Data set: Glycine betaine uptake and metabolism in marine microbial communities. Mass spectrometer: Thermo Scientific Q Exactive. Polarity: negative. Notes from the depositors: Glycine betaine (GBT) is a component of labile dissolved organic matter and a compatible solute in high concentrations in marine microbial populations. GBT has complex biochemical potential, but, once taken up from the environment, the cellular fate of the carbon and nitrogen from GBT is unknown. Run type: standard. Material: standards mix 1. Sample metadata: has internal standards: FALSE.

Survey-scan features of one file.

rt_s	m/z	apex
585	118.0400	5.2e5
585	171.0667	5.2e5
585	157.0511	4.3e5
585	130.0400	4.0e5
585	105.0447	3.1e5
585	123.0553	3.1e5
585	150.0664	3.0e5
585	134.0350	3.0e5
585	148.0507	2.6e5
585	163.0618	2.4e5
585	159.0665	2.3e5
585	175.0612	2.0e5
585	95.0239	1.7e5
585	189.0769	1.7e5
585	99.0188	1.2e5
585	149.0450	1.1e5
586	416.5636	8.4e5
586	121.0508	4.0e5
586	60.9474	3.5e5
586	136.0506	2.4e5
586	114.0185	1.6e5
586	81.0445	1.5e5
586	227.0885	1.3e5
586	101.0344	9.5e4
586	134.0462	8.2e4
588	61.0173	8.4e5
588	344.0356	3.5e5
588	82.0286	2.0e5
589	209.0905	3.8e5
589	173.0813	2.9e5
590	822.1349	4.6e5
590	157.0115	1.3e5
590	125.8989	1.0e5
590	344.5369	1.1e5
591	346.8720	1.5e5
592	61.0040	5.9e5
593	421.5484	2.3e5
594	289.0699	1.6e5
594	87.0188	1.3e5
594	147.0290	1.1e5
